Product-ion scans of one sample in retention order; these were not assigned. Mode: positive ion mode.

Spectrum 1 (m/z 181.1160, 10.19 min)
107.085:1.000, 93.070:0.638, 135.117:0.546, 121.101:0.451, 91.053:0.425,
95.086:0.396, 105.070:0.295, 79.054:0.264, 121.065:0.243, 81.069:0.195,
145.102:0.168, 119.087:0.165, 163.112:0.161, 77.038:0.149, 139.076:0.131,
69.070:0.124, 111.080:0.102, 109.098:0.081

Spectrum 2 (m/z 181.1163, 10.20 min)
107.086:1.000, 93.071:0.910, 135.117:0.841, 121.100:0.600, 91.055:0.419,
95.085:0.412, 79.054:0.404, 163.109:0.383, 105.070:0.256, 81.069:0.254,
145.101:0.253, 77.039:0.220, 121.066:0.203, 119.087:0.190, 67.054:0.174,
69.070:0.170, 139.075:0.143, 97.066:0.097

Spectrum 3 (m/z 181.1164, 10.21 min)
107.086:1.000, 93.070:0.830, 135.117:0.633, 121.100:0.499, 91.054:0.454,
95.086:0.406, 105.071:0.295, 81.070:0.291, 163.111:0.288, 145.102:0.267,
79.055:0.254, 121.065:0.201, 119.086:0.185, 69.069:0.183, 77.038:0.145,
97.065:0.137, 67.055:0.102, 117.069:0.094

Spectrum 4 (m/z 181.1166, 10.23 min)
107.086:1.000, 93.070:0.678, 121.100:0.662, 135.117:0.646, 79.053:0.420,
95.086:0.415, 91.056:0.370, 105.069:0.320, 163.114:0.273, 145.101:0.270,
121.065:0.238, 119.084:0.212, 81.070:0.193, 77.039:0.151, 108.090:0.117,
139.074:0.116, 67.053:0.097, 69.070:0.092

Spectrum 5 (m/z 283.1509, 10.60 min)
163.074:1.000, 135.080:0.452, 85.065:0.381, 107.085:0.248, 117.070:0.223,
219.139:0.165, 79.056:0.122, 95.045:0.099, 164.079:0.099, 91.055:0.098,
119.084:0.083, 107.046:0.073, 173.131:0.061, 86.076:0.060, 201.131:0.059,
135.047:0.056, 136.083:0.051, 159.084:0.051

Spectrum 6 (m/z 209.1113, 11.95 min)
153.054:1.000, 168.077:0.507, 93.032:0.301, 125.061:0.229, 119.049:0.161,
179.072:0.137, 147.043:0.130, 131.049:0.107, 110.035:0.105, 163.077:0.103,
151.075:0.102, 154.053:0.097, 103.059:0.095, 194.096:0.090, 169.083:0.084,
133.065:0.076, 155.056:0.068, 105.071:0.053

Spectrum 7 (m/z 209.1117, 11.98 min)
153.055:1.000, 168.079:0.399, 93.034:0.212, 125.060:0.209, 119.049:0.157,
154.058:0.129, 151.074:0.126, 131.049:0.118, 179.071:0.117, 110.037:0.114,
194.095:0.102, 133.063:0.083, 147.043:0.083, 91.055:0.076, 103.054:0.073,
163.075:0.065, 65.039:0.063, 169.082:0.060

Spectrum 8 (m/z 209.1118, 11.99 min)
153.055:1.000, 168.078:0.386, 93.033:0.232, 125.060:0.201, 119.049:0.190,
179.069:0.135, 131.050:0.123, 147.043:0.107, 110.037:0.103, 151.075:0.101,
194.095:0.097, 154.057:0.089, 91.055:0.086, 103.053:0.080, 133.065:0.073,
65.038:0.057, 163.075:0.053, 105.070:0.051

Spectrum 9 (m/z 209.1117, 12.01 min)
153.055:1.000, 168.078:0.390, 125.060:0.243, 93.033:0.214, 119.049:0.167,
151.075:0.149, 179.072:0.148, 91.054:0.114, 110.037:0.109, 147.044:0.103,
194.093:0.094, 131.048:0.092, 133.064:0.080, 154.058:0.069, 163.074:0.060,
103.054:0.059, 116.063:0.047, 105.070:0.047

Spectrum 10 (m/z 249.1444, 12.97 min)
95.013:1.000, 83.049:0.238, 147.081:0.131, 119.085:0.102, 129.071:0.074,
91.052:0.066, 121.103:0.064, 96.014:0.063, 125.060:0.054, 79.053:0.044,
93.072:0.037, 135.078:0.035, 81.071:0.033, 105.072:0.032, 77.040:0.031,
148.086:0.031, 81.036:0.023, 103.052:0.022

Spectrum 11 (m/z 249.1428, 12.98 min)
95.013:1.000, 83.050:0.375, 147.080:0.324, 121.102:0.074, 79.053:0.070,
119.084:0.068, 96.016:0.059, 148.086:0.053, 91.055:0.051, 129.070:0.049,
81.071:0.042, 93.069:0.038, 151.084:0.035, 97.064:0.033, 81.033:0.032,
117.068:0.028, 122.122:0.025, 105.069:0.024

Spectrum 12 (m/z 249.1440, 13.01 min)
95.012:1.000, 83.049:0.377, 147.081:0.238, 121.101:0.136, 119.084:0.097,
129.068:0.088, 81.069:0.082, 91.052:0.058, 96.015:0.047, 97.065:0.045,
79.055:0.044, 93.070:0.040, 125.056:0.029, 165.092:0.023, 118.989:0.022,
132.053:0.020

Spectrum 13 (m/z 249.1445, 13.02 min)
95.013:1.000, 83.048:0.286, 147.081:0.204, 129.068:0.064, 121.100:0.059,
79.053:0.058, 119.087:0.051, 91.056:0.042, 81.070:0.040, 148.083:0.038,
96.018:0.035, 93.076:0.029, 105.070:0.025

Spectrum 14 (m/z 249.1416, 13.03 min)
95.013:1.000, 83.050:0.349, 147.082:0.283, 119.084:0.106, 91.055:0.072,
121.102:0.070, 125.060:0.058, 129.070:0.054, 165.087:0.052, 79.056:0.048,
81.069:0.048, 93.070:0.037, 96.016:0.034, 105.070:0.031, 133.077:0.026,
151.077:0.025, 148.084:0.024, 148.122:0.021

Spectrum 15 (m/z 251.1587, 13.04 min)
95.013:1.000, 83.049:0.300, 147.079:0.291, 148.083:0.104, 105.069:0.080,
96.016:0.078, 107.083:0.076, 84.054:0.075, 151.074:0.062, 97.065:0.060,
81.075:0.057, 85.062:0.057, 94.072:0.057, 93.072:0.056, 121.102:0.055,
119.084:0.052, 79.055:0.047, 107.054:0.047

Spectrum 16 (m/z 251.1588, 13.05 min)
95.013:1.000, 83.049:0.369, 147.082:0.255, 79.052:0.163, 81.069:0.141,
96.016:0.112, 119.081:0.106, 148.085:0.105, 121.097:0.093, 213.126:0.089,
85.063:0.082, 95.087:0.081, 67.056:0.078, 105.067:0.064, 69.080:0.060,
149.126:0.058, 97.066:0.056, 91.053:0.051

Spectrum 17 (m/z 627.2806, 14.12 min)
627.282:1.000, 625.355:0.044

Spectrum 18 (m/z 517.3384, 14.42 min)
184.073:1.000, 104.107:0.555, 500.322:0.058, 86.098:0.051, 185.073:0.048,
263.238:0.046, 337.275:0.039, 501.314:0.036, 501.383:0.036, 105.111:0.030,
356.268:0.026, 180.196:0.024, 258.105:0.024

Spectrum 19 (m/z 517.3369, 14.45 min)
184.074:1.000, 104.107:0.792, 500.316:0.086, 86.094:0.082, 263.236:0.055,
501.322:0.044, 337.274:0.039, 233.153:0.038, 264.248:0.036, 60.081:0.034

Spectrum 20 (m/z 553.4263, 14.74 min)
553.426:1.000, 535.421:0.133, 147.118:0.104, 536.432:0.084, 517.395:0.080,
221.147:0.076, 370.294:0.076, 109.098:0.075, 95.086:0.072, 311.239:0.071,
315.234:0.071, 79.052:0.070, 219.166:0.065, 369.287:0.063, 535.505:0.062,
363.249:0.061, 417.356:0.061, 159.145:0.057

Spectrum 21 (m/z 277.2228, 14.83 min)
93.070:1.000, 79.054:0.728, 107.086:0.471, 121.101:0.317, 81.069:0.258,
95.085:0.239, 135.118:0.206, 91.053:0.191, 67.055:0.156, 119.085:0.124,
105.071:0.122, 77.038:0.112, 69.071:0.099, 149.131:0.091, 133.102:0.084,
109.101:0.080, 94.073:0.072, 83.085:0.067

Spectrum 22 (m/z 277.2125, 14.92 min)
93.070:1.000, 79.054:0.677, 107.086:0.350, 121.100:0.347, 91.054:0.317,
135.116:0.292, 81.069:0.260, 95.085:0.249, 67.056:0.203, 105.069:0.153,
69.070:0.142, 94.074:0.117, 77.039:0.117, 109.100:0.105, 133.099:0.105,
149.131:0.099, 119.086:0.086, 83.085:0.078

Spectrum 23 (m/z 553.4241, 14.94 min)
553.420:1.000, 535.414:0.127, 275.206:0.071, 109.100:0.065, 159.117:0.063,
173.134:0.056, 313.223:0.056, 81.071:0.053, 369.297:0.050, 536.408:0.050,
517.404:0.050, 302.214:0.047, 397.306:0.047, 251.196:0.046, 331.264:0.045,
371.295:0.045, 123.117:0.043, 135.119:0.043

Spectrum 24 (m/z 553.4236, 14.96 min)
553.422:1.000, 535.409:0.129, 341.240:0.097, 171.114:0.088, 213.168:0.072,
159.133:0.070, 81.075:0.066, 95.086:0.066, 185.121:0.063, 147.120:0.061,
369.279:0.059, 536.423:0.059, 536.474:0.059, 237.184:0.058, 119.084:0.057,
263.197:0.057, 161.143:0.054, 275.193:0.050

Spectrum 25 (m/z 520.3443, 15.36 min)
184.073:1.000, 104.107:0.377, 185.079:0.087, 86.096:0.057, 105.110:0.047,
337.266:0.038, 99.090:0.027

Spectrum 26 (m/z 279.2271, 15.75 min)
95.085:1.000, 81.070:0.931, 67.054:0.834, 109.102:0.338, 123.116:0.134,
107.086:0.102, 79.051:0.100, 82.073:0.096, 69.070:0.080, 96.086:0.070,
71.050:0.063, 68.058:0.062, 105.070:0.058, 83.088:0.053, 149.131:0.050,
199.158:0.047, 121.102:0.045, 147.083:0.044

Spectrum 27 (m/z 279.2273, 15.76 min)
67.053:1.000, 81.069:0.925, 95.085:0.749, 109.102:0.176, 79.053:0.144,
93.070:0.127, 121.104:0.091, 123.115:0.070, 91.055:0.066, 107.089:0.059,
135.120:0.050, 97.065:0.047, 133.104:0.045, 69.069:0.040, 96.088:0.040,
82.073:0.039, 187.149:0.038, 173.133:0.037

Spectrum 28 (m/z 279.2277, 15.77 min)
81.070:1.000, 67.054:0.801, 95.086:0.759, 109.102:0.198, 123.114:0.118,
107.086:0.117, 79.053:0.115, 93.071:0.102, 121.098:0.074, 135.115:0.065,
69.069:0.064, 65.039:0.061, 105.069:0.061, 149.130:0.060, 135.081:0.059,
137.131:0.058, 83.085:0.052, 82.073:0.043

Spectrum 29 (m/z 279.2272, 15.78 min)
81.070:1.000, 95.086:0.896, 67.054:0.782, 109.103:0.221, 79.054:0.160,
107.084:0.106, 123.114:0.091, 93.070:0.083, 137.133:0.075, 69.070:0.065,
96.088:0.063, 121.102:0.059, 82.072:0.059, 149.130:0.047, 83.087:0.042,
131.087:0.041, 124.118:0.036, 105.067:0.036

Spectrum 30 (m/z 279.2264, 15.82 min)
81.070:1.000, 67.054:0.809, 95.086:0.707, 109.101:0.214, 93.070:0.129,
107.085:0.101, 79.055:0.098, 82.072:0.088, 123.117:0.078, 135.117:0.069,
137.129:0.064, 119.086:0.054, 83.085:0.050, 68.056:0.050, 69.071:0.044,
91.055:0.044, 173.136:0.041, 121.100:0.038

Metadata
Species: Myoporum acuminatum
Mass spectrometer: micrOTOF-Q II
Preparation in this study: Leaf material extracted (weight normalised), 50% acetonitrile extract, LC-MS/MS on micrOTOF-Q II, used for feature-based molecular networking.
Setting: widespread
Phylogenetic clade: ag
Material: leaf extract
Title: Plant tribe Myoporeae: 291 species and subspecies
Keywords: Eremophila, Scrophulariaceae, Myoporeae, diterpenoid, serrulatane, viscidane
Repository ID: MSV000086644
